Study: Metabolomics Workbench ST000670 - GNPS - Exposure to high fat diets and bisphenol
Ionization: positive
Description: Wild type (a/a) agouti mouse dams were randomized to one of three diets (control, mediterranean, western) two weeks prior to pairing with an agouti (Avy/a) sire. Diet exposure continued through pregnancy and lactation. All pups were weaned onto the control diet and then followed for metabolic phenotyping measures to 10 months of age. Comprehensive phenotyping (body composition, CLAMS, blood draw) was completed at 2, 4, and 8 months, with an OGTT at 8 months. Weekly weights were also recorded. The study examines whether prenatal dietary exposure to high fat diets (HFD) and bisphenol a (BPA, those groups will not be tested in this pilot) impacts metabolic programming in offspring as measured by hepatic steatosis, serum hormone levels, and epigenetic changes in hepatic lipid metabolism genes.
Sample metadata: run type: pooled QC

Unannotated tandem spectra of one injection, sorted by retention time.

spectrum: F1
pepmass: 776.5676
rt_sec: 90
mass_to_charge: [133.0857,177.1119,221.1374,518.3225,547.3340,591.3592,715.5150,732.4487,732.5471,759.5512,774.0973,776.5742]
abundance: [3,2,1,1,6,12,1,1,35,2,1,100]

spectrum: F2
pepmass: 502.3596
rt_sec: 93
mass_to_charge: [184.0727,185.0765,186.0770,361.2706,443.2729,480.3357,485.3468,498.3452]
abundance: [23,10,8,2,5,11,5,100]

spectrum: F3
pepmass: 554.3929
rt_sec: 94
mass_to_charge: [184.0730,478.3286,496.3401,522.3546,554.3933]
abundance: [34,6,100,24,9]

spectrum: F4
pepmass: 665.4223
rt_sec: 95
mass_to_charge: [133.0855,177.1116,415.2534,459.2451,518.3228,583.4425,600.3271,600.4676,665.4230]
abundance: [2,2,19,2,3,2,2,75,100]

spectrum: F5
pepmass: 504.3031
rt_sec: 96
mass_to_charge: [184.0730,185.0769,186.0758,187.0806,313.2723,363.2891,478.3331,481.3388,486.2922,496.3390,499.3483,502.3585,504.3085]
abundance: [17,8,10,3,3,11,4,11,3,5,100,2,16]

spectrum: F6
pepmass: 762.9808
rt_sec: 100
mass_to_charge: [104.1073,184.0731,313.2737,449.1972,478.2655,478.3302,479.3330,485.7780,496.3415,510.3547,515.3143,515.8161,533.3445,534.2938,555.1838,614.2486,616.1738,658.2784,760.5448,761.0359,762.9823]
abundance: [6,1,1,1,1,4,1,1,2,1,9,2,12,2,1,1,1,1,1,1,100]

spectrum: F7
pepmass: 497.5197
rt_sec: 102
mass_to_charge: [86.0977,104.1080,105.1110,125.0001,184.0737,185.0766,258.1105,314.2778,420.2595,479.3340,495.7567]
abundance: [4,20,7,7,100,34,2,6,2,50,5]

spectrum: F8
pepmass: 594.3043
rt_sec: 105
mass_to_charge: [124.9991,184.0730,339.2878,445.2688,478.2594,504.3447,522.3551,534.2848,535.2792,594.3059]
abundance: [9,100,7,3,3,20,36,3,4,45]

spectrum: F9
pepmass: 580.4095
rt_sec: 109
mass_to_charge: [184.0730,504.3447,522.3552,572.3708,580.4079]
abundance: [16,5,100,22,8]

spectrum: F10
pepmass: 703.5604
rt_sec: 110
mass_to_charge: [89.0604,133.0856,134.0878,177.1125,178.1150,184.0730,221.1368,459.2789,460.2857,475.2120,501.2294,503.3056,504.3078,522.3560,560.3042,620.3233,620.3910,620.4384,643.3096,686.5123,701.2979]
abundance: [9,35,7,21,5,9,6,5,6,5,5,61,100,20,15,98,32,28,8,17,6]

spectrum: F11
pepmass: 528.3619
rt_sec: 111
mass_to_charge: [104.1071,184.0734,185.0757,186.0779,339.2900,425.2664,469.2888,487.2017,506.3547,524.3624,528.3637]
abundance: [4,11,5,4,4,4,38,4,11,100,96]

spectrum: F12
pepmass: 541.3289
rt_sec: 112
mass_to_charge: [104.1071,184.0733,185.0758,219.1730,240.0979,339.2191,339.2879,425.2676,445.2050,445.2682,469.2901,475.2156,501.2259,504.2756,504.3454,505.3445,506.3554,522.3636,523.3591,524.3629,528.3647,541.3303]
abundance: [21,15,3,3,4,5,10,3,3,3,45,14,4,7,33,4,3,3,8,20,100,25]
